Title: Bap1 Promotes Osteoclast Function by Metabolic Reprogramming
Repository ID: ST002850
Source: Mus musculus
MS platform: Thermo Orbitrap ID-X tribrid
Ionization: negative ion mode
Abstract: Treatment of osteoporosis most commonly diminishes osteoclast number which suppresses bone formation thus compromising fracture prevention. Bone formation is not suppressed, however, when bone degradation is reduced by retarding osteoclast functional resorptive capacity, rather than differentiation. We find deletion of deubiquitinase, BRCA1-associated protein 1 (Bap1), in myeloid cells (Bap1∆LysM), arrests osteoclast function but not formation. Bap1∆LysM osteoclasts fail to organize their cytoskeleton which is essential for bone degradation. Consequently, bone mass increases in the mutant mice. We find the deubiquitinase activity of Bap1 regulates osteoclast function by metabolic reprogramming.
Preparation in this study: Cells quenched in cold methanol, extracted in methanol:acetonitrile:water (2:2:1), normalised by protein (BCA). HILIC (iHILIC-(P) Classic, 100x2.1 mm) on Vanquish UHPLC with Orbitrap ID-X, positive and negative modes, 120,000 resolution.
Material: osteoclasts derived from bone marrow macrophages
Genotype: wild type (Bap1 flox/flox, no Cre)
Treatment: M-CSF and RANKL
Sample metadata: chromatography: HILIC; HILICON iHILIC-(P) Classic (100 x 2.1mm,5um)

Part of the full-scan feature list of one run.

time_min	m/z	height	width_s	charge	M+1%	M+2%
1.01	340.224	5.6e4	8	-	-	-
1.01	766.536	5.2e4	10	1	49	-
1.01	772.530	5.1e4	7	-	-	-
1.01	165.056	4.9e4	7	-	-	-
1.01	790.533	4.7e4	10	1	55	-
1.01	364.188	4.2e4	8	-	-	-
1.01	189.113	3.9e4	10	-	-	-
1.04	417.214	8.4e5	7	1	19	-
1.04	115.076	4.3e5	7	-	-	-
1.04	157.087	9.0e4	8	-	-	-
1.04	228.161	7.1e4	7	-	-	-
1.04	243.135	4.8e4	7	-	-	-
1.04	149.061	3.9e4	7	-	-	-
1.07	300.193	1.8e6	7	1	15	-
1.07	374.245	8.2e5	7	1	16	-
1.07	94.981	7.6e5	10	-	-	-
1.07	401.240	2.7e5	7	1	18	-
1.07	343.170	2.4e5	5	1	26	-
1.07	205.160	2.4e5	7	-	-	-
1.07	353.049	1.9e5	7	1	24	-
1.07	114.936	1.8e5	8	-	-	-
1.07	371.230	1.6e5	8	1	18	-
1.07	417.322	1.5e5	5	1	23	-
1.07	130.931	1.3e5	8	-	-	-
1.07	135.045	1.2e5	7	-	-	-
1.07	214.145	1.0e5	7	-	-	-
1.07	233.155	8.7e4	7	-	-	-
1.07	155.002	8.7e4	12	-	-	-
1.07	443.248	8.6e4	7	-	-	-
1.07	189.034	8.5e4	7	-	-	-
1.07	434.266	7.7e4	5	-	-	-
1.07	116.934	7.3e4	8	-	-	-
1.07	712.292	5.6e4	8	-	-	-
1.07	132.929	4.8e4	22	-	-	-
1.07	375.275	4.6e4	7	-	-	-
1.07	710.316	4.6e4	5	-	-	-
1.07	235.109	4.5e4	7	-	-	-
1.07	329.047	4.4e4	5	-	-	-
1.07	427.256	4.3e4	7	-	-	-
1.07	417.251	4.3e4	7	-	-	-
1.07	673.405	4.1e4	5	-	-	-
1.07	360.701	4.0e4	8	2	59	-
1.07	115.040	3.9e4	8	-	-	-
1.07	658.355	3.9e4	7	-	-	-
1.07	285.222	3.7e4	7	-	-	-
1.09	389.291	2.7e5	7	1	19	-
1.09	473.218	2.1e5	7	-	-	-
1.09	316.188	1.9e5	8	1	14	-
1.09	301.166	1.8e5	7	-	-	-
1.09	413.197	1.6e5	7	1	24	-
1.09	336.327	1.5e5	8	1	31	-
1.09	279.124	1.3e5	7	-	-	-
1.09	440.208	1.3e5	7	1	22	-
1.09	99.020	1.2e5	12	-	-	-
1.09	554.288	1.1e5	5	1	28	-
1.09	357.214	1.1e5	12	-	-	-
1.09	192.067	8.9e4	7	-	-	-
1.09	456.203	8.4e4	7	-	-	-
1.09	842.551	8.2e4	12	1	54	-
1.09	552.274	7.6e4	7	1	43	-
1.09	261.092	7.2e4	7	-	-	-
1.09	868.564	6.7e4	10	1	65	-
1.09	372.276	6.1e4	7	-	-	-
1.09	387.225	6.0e4	12	-	-	-
1.09	143.071	4.9e4	12	-	-	-
1.09	173.497	4.4e4	10	-	-	-
1.09	160.044	4.4e4	7	-	-	-
1.09	219.175	4.3e4	7	-	-	-
1.09	459.203	4.3e4	5	-	-	-
1.09	145.050	4.2e4	10	-	-	-
1.09	356.280	4.2e4	7	-	-	-
1.09	435.359	4.1e4	5	-	-	-
1.09	95.980	4.0e4	80	-	-	-
1.09	458.262	3.8e4	13	-	-	-
1.09	400.307	3.6e4	8	-	-	-
1.12	528.274	3.2e5	7	1	25	-
1.12	101.061	2.0e5	5	-	-	-
1.12	468.283	9.9e4	8	1	23	-
1.12	158.082	8.2e4	10	-	-	-
1.12	820.567	6.9e4	10	1	52	-
1.12	226.181	6.4e4	8	1	19	-
1.12	233.103	6.4e4	8	-	-	-
1.12	243.160	4.9e4	7	-	-	-
1.12	353.117	4.9e4	7	-	-	-
1.15	91.030	1.2e5	10	-	-	-
1.15	201.124	6.6e4	8	-	-	-
1.15	792.543	4.9e4	15	1	55	-
1.15	259.130	3.6e4	8	-	-	-
1.18	173.025	1.2e5	7	-	-	-
1.18	272.162	1.0e5	12	1	17	-
1.18	528.310	9.9e4	8	1	27	-
1.18	175.018	9.9e4	8	-	-	-
1.18	178.051	9.5e4	8	-	-	-
1.18	233.046	8.3e4	7	-	-	-
1.18	209.046	7.4e4	8	-	-	-
1.18	122.033	7.4e4	7	-	-	-
1.18	231.135	6.1e4	8	1	12	-
1.18	868.573	5.7e4	10	-	-	-
1.18	343.198	5.7e4	10	1	15	-
1.18	153.981	5.0e4	7	-	-	-
1.18	818.551	4.3e4	12	-	-	-
1.18	117.056	3.6e4	10	-	-	-
1.21	500.279	1.1e6	7	1	21	3
1.21	94.981	7.5e5	37	-	-	-
1.21	221.093	3.0e5	8	1	11	-
1.21	526.294	2.9e5	7	1	26	-
1.21	524.279	2.3e5	7	1	26	-
1.21	403.220	1.7e5	7	-	-	-
1.21	480.310	1.5e5	8	1	32	-
1.21	478.294	1.1e5	8	1	27	-
1.21	129.056	1.1e5	7	-	-	-
1.21	147.066	1.0e5	8	-	-	-
1.21	176.039	7.8e4	8	-	-	-
1.21	302.172	6.9e4	12	1	15	-
1.21	298.177	6.0e4	7	-	-	-
1.21	462.299	4.9e4	7	1	31	-
1.21	112.052	4.8e4	51	-	-	-
1.21	464.315	4.7e4	7	-	-	-
1.21	337.090	4.4e4	8	-	-	-
1.21	128.035	4.4e4	85	-	-	-
1.21	389.183	3.7e4	8	-	-	-
1.23	112.985	1.8e5	24	-	-	-
1.23	436.284	1.4e5	7	1	23	-
1.23	452.278	7.8e4	10	1	15	-
1.23	251.104	6.5e4	8	-	-	-
1.23	83.025	6.3e4	37	-	-	-
1.23	191.129	4.3e4	7	-	-	-
1.26	129.019	3.3e5	8	1	5	-
1.26	85.029	9.7e4	8	-	-	-
1.26	87.045	8.5e4	7	-	-	-
1.26	178.027	6.0e4	8	2	18	-
1.26	357.061	4.3e4	8	1	20	-
1.29	114.936	9.1e4	10	-	-	-
1.29	186.114	8.8e4	7	-	-	-
1.32	584.356	3.8e5	7	1	24	4
1.32	288.157	2.8e5	12	1	14	-
1.32	582.342	9.6e4	10	1	34	-
1.32	604.326	6.9e4	8	1	33	-
1.32	144.012	4.4e4	7	1	11	-
1.34	556.325	8.1e5	7	1	21	4
1.34	110.976	1.8e5	8	-	-	-
1.34	318.113	1.4e5	8	1	12	-
1.34	582.340	1.2e5	7	1	27	-
1.34	284.162	9.8e4	10	1	12	-
1.34	738.415	6.4e4	8	1	33	-
1.34	227.140	5.5e4	12	1	16	-
1.34	554.309	3.8e4	8	-	-	-
1.37	163.018	3.3e5	8	1	4	5
1.37	278.115	3.2e5	8	1	11	-
1.37	115.040	2.5e5	8	1	5	-
1.37	187.109	1.9e5	12	1	7	-
1.37	217.119	1.5e5	10	1	10	-
1.37	136.007	6.8e4	7	-	-	-
1.37	87.009	5.1e4	8	-	-	-
1.37	738.418	4.9e4	8	1	43	-
1.40	201.088	1.7e5	7	-	-	-
1.40	91.022	1.4e5	29	-	-	-
1.43	329.183	1.5e5	8	1	16	-
1.43	114.936	7.4e4	8	-	-	-
1.43	575.284	6.7e4	8	1	22	-
1.43	191.013	6.3e4	7	-	-	-
1.43	359.193	4.7e4	10	1	16	-
1.46	132.012	1.8e6	5	1	4	4
1.46	258.146	1.6e5	13	1	10	-
1.46	160.007	1.3e5	5	-	-	-
1.46	73.029	1.1e5	7	-	-	-
1.46	450.200	1.0e5	5	1	20	-
1.46	274.141	8.6e4	8	1	13	-
1.46	304.097	7.6e4	5	-	-	-
1.46	236.127	6.1e4	5	-	-	-
1.46	355.198	5.6e4	8	-	-	-
1.48	218.103	1.0e6	5	1	7	-
1.48	166.018	9.9e5	5	1	4	4
1.48	405.178	3.4e5	5	1	18	-
1.48	130.051	1.7e5	7	-	-	-
1.48	155.002	8.8e4	41	-	-	-
1.48	244.130	7.7e4	8	1	10	-
1.48	386.205	7.0e4	7	1	11	-
1.48	603.279	6.4e4	8	-	-	-
1.48	125.001	5.5e4	7	-	-	-
1.48	442.231	4.4e4	7	1	28	-
1.48	385.209	4.4e4	7	-	-	-
1.48	473.262	4.3e4	5	-	-	-
1.48	345.178	3.9e4	8	1	16	-
1.48	304.152	3.8e4	5	-	-	-
1.48	88.040	3.8e4	89	-	-	-
1.51	307.112	1.8e5	7	1	11	-
1.51	228.127	4.7e4	7	-	-	-
1.60	89.025	1.8e6	7	-	-	-
1.60	94.981	5.5e5	7	-	-	-
1.60	166.051	8.8e4	14	1	8	-
1.60	126.905	5.8e4	7	-	-	-
1.63	89.024	2.2e6	12	1	4	1
1.69	89.024	2.8e6	9	1	0	3
1.69	187.042	4.6e4	10	-	-	-
1.74	89.024	2.2e6	7	1	0	4
1.74	90.028	7.5e4	10	-	-	-
1.74	173.093	4.7e4	12	1	9	-
1.74	160.061	3.7e4	10	1	8	-
1.77	103.040	3.8e4	7	-	-	-
1.89	152.002	5.3e6	10	1	3	5
1.89	106.981	1.5e5	14	1	1	3
1.89	307.112	8.4e4	30	1	15	5
1.89	305.012	4.6e4	9	-	-	-
2.09	143.035	5.2e4	11	1	6	-
2.12	124.991	4.0e4	16	-	-	-
2.15	128.035	1.0e6	18	1	6	1
2.18	146.046	4.2e4	12	-	-	-
2.21	94.981	7.0e5	7	-	-	-
2.27	91.022	1.0e5	47	-	-	-
2.30	134.047	1.2e5	7	-	-	-
2.30	75.009	4.5e4	19	-	-	-
2.33	146.046	1.7e5	24	1	5	-
2.39	94.981	6.6e5	22	-	-	-
2.42	80.917	4.3e4	22	-	-	-
2.45	76.970	4.1e4	12	-	-	-
2.47	534.188	1.1e5	13	1	27	5
2.47	134.044	8.3e4	20	-	-	-
2.50	134.047	1.7e7	13	1	6	-
2.50	107.036	4.7e5	15	1	3	-
2.50	92.025	1.5e5	17	1	4	-
2.50	112.986	8.0e4	8	-	-	-
2.53	134.047	1.8e7	5	1	6	-
2.53	533.187	1.5e6	12	1	11	2
2.53	266.090	8.6e5	15	1	8	-
2.53	309.096	7.3e5	13	1	7	1
2.53	326.111	5.6e5	13	1	8	1
2.53	135.044	3.4e5	17	1	6	-
2.53	312.095	9.1e4	13	1	10	-
2.61	541.175	3.9e4	22	1	27	-
2.64	112.052	9.3e4	10	-	-	-
2.67	107.036	1.8e5	9	-	-	-
2.67	243.062	5.9e4	7	-	-	-
2.70	134.047	5.4e6	7	1	6	-
2.70	114.936	4.5e4	26	-	-	-
2.76	116.928	9.0e4	24	-	-	-
2.79	243.062	7.6e5	14	1	9	1
2.79	111.020	5.1e5	10	1	3	1
2.79	112.052	6.7e4	12	-	-	-
2.79	251.079	4.0e4	12	-	-	-
2.82	94.981	6.7e5	14	-	-	-
2.82	166.054	6.9e4	12	-	-	-
2.84	134.894	2.5e5	7	-	-	-
2.84	136.892	9.9e4	7	-	-	-
2.87	279.039	8.6e5	16	1	8	32
2.87	155.002	6.1e4	41	-	-	-
2.90	134.047	8.7e5	9	-	-	-
2.90	94.981	6.3e5	9	-	-	-
2.90	134.895	3.9e5	7	-	-	-
2.90	111.020	2.5e5	9	-	-	-
2.96	94.981	5.6e5	7	-	-	-
2.96	302.066	1.9e5	27	1	8	27
2.96	116.929	7.1e4	11	-	-	-
2.96	135.895	4.6e4	34	-	-	-
2.99	208.935	4.8e4	9	-	-	-
3.02	94.981	5.6e5	14	-	-	-
3.02	136.892	1.3e5	14	-	-	-
3.05	166.054	4.7e4	7	-	-	-
3.08	134.895	4.0e5	7	-	-	-
3.08	96.970	1.5e5	7	-	-	-
3.08	112.986	8.9e4	20	-	-	-
3.11	164.072	4.5e4	5	-	-	-
3.11	146.046	3.9e4	14	-	-	-
3.14	94.981	4.8e5	7	-	-	-
3.14	89.024	3.6e4	32	-	-	-
3.17	134.895	3.9e5	31	-	-	-
3.20	94.981	4.8e5	11	-	-	-
3.20	96.970	1.9e5	7	-	-	-
3.23	94.981	4.8e5	14	-	-	-
3.23	164.072	3.5e5	9	1	10	1
3.23	98.967	9.5e4	14	-	-	-
3.23	130.957	4.5e4	14	-	-	-
3.32	208.935	9.6e4	20	-	-	-
3.38	98.967	1.0e5	13	-	-	-
3.38	185.022	4.1e4	22	1	5	31
3.38	210.932	3.7e4	25	-	-	-
3.41	96.970	2.3e5	7	-	-	-
3.41	91.022	6.2e4	39	-	-	-
3.41	293.176	5.0e4	83	1	21	-
3.44	208.935	1.1e5	9	-	-	-
3.44	330.919	4.9e4	36	1	21	46
3.44	262.060	4.0e4	11	1	10	34
3.47	94.981	4.0e5	7	-	-	-
3.50	155.002	5.5e4	16	-	-	-
3.53	225.024	5.4e4	11	1	3	-
3.57	134.895	2.0e5	19	-	-	-
3.57	112.986	9.1e4	9	-	-	-
3.57	92.928	5.1e4	50	-	-	-
3.60	94.981	3.6e5	13	-	-	-
3.60	134.047	5.7e4	13	-	-	-
3.63	152.048	7.9e4	9	-	-	-
3.69	96.970	3.0e5	11	-	-	-
3.71	98.967	1.4e5	11	-	-	-
3.71	208.935	8.2e4	14	-	-	-
3.77	267.074	5.6e6	14	1	11	1
3.77	303.050	1.5e6	14	1	9	33
3.77	130.087	1.2e6	14	1	6	-
3.77	571.131	1.1e5	10	1	20	26
3.77	135.031	6.1e4	12	1	7	10
3.80	268.071	7.1e4	14	1	8	-
3.80	267.066	4.5e4	16	-	-	-
3.80	824.382	4.2e4	9	1	41	-
3.80	581.257	3.9e4	9	2	63	-
3.83	130.087	1.1e6	9	1	6	-
3.83	96.970	3.7e5	7	1	1	-
3.83	94.981	3.2e5	9	-	-	-
3.83	166.064	6.2e4	24	-	-	-
3.83	130.957	4.0e4	35	-	-	-
3.86	854.392	7.3e4	9	1	34	-
3.89	854.382	3.8e4	14	1	63	-
3.92	96.970	4.0e5	23	1	1	-
3.92	246.057	3.9e4	69	-	-	-
3.94	198.954	3.6e4	21	-	-	-
3.97	242.115	9.2e4	12	1	9	-
4.00	686.141	1.1e5	7	1	20	-
4.03	98.967	1.6e5	9	-	-	-
4.03	342.567	1.3e5	7	-	-	-
4.03	686.142	1.0e5	10	1	21	-
4.03	135.030	5.7e4	9	-	-	-
4.03	266.090	5.6e4	12	-	-	-
4.06	242.044	8.9e4	7	-	-	-
4.06	302.066	8.1e4	12	1	9	-
4.09	96.970	4.2e5	14	-	-	-
4.09	98.967	1.7e5	7	-	-	-
4.09	173.057	1.5e5	7	-	-	-
4.09	258.075	6.2e4	12	1	7	37
4.09	187.098	5.6e4	7	1	8	-
4.12	319.097	9.4e5	7	1	10	-
4.12	256.060	7.2e5	10	1	8	36
4.12	135.030	3.2e5	12	1	4	-
4.12	259.130	2.5e5	7	1	11	-
4.12	124.007	2.0e5	7	1	2	6
4.12	205.083	1.1e5	7	-	-	-
4.12	181.029	1.0e5	7	-	-	-
4.12	145.062	9.7e4	7	-	-	-
4.12	212.023	5.0e4	5	-	-	-
4.15	165.040	3.5e5	5	1	4	-
4.15	124.007	2.9e5	5	1	1	4
4.15	98.967	1.6e5	9	-	-	-
4.15	112.986	1.3e5	25	-	-	-
4.15	191.020	1.0e5	7	-	-	-
4.15	128.035	9.9e4	65	1	5	-
4.15	615.263	8.4e4	7	-	-	-
4.15	129.019	5.7e4	7	-	-	-
4.15	246.110	4.6e4	7	-	-	-
4.18	94.981	5.3e5	9	-	-	-
4.18	386.114	5.4e4	7	1	12	-
4.18	242.078	4.3e4	7	-	-	-
4.20	134.047	5.2e4	27	-	-	-
4.20	287.052	4.2e4	7	-	-	-
4.23	305.045	4.9e4	21	-	-	-
4.26	242.078	3.5e5	11	1	8	1
4.26	211.001	8.0e4	7	-	-	-
4.29	255.233	2.4e5	21	-	-	-
4.32	155.002	5.3e4	21	-	-	-
4.32	203.082	3.7e4	5	-	-	-
4.35	94.981	6.1e5	16	-	-	-
4.35	167.021	1.0e5	7	-	-	-
4.35	76.970	3.9e4	32	-	-	-
4.41	203.083	2.0e5	9	1	10	-
4.44	195.051	7.7e4	7	1	6	-
4.47	155.002	4.8e4	9	-	-	-
4.50	166.054	1.1e5	53	-	-	-
4.53	245.043	8.8e5	11	1	5	1
4.53	94.981	6.6e5	11	-	-	-
4.56	116.072	4.5e5	5	1	9	-
4.56	165.040	1.1e5	7	1	5	-
4.59	384.098	7.3e4	9	1	15	3
4.62	116.072	8.1e5	9	1	5	-
4.62	245.114	6.4e4	9	1	9	-
4.65	321.049	1.1e5	9	1	7	-
4.68	114.056	2.5e5	7	1	5	-
4.68	155.002	4.2e4	13	-	-	-
4.71	357.087	5.8e4	9	1	14	-
4.74	114.056	2.5e5	11	1	5	-
4.74	130.087	4.0e4	30	-	-	-
4.77	91.022	1.1e5	41	-	-	-
4.80	94.981	6.2e5	24	-	-	-
4.80	157.037	6.5e4	9	-	-	-
4.83	128.035	4.2e4	7	-	-	-
4.83	155.002	4.0e4	14	-	-	-
4.86	282.085	2.9e6	10	1	11	1
4.86	591.190	9.1e4	12	1	25	6
4.86	283.082	3.7e4	10	-	-	-
4.89	87.009	5.5e4	10	-	-	-
4.89	76.970	4.0e4	24	-	-	-
4.89	280.104	3.9e4	12	1	11	-
4.92	91.022	1.1e5	19	-	-	-
4.95	308.099	5.1e6	12	1	12	2
4.95	617.204	5.5e5	9	1	16	4
4.95	255.233	2.5e5	44	-	-	-
4.98	290.088	1.8e5	9	1	10	-
4.98	87.009	5.3e4	10	-	-	-
5.00	222.977	1.3e5	5	-	-	-
5.03	78.959	1.4e6	9	-	-	-
5.03	420.092	2.6e5	9	1	8	-
5.06	180.067	2.7e5	10	1	6	-
5.06	196.895	4.4e4	21	-	-	-
5.09	190.952	2.0e5	5	1	1	-
5.09	210.911	4.0e4	21	-	-	-
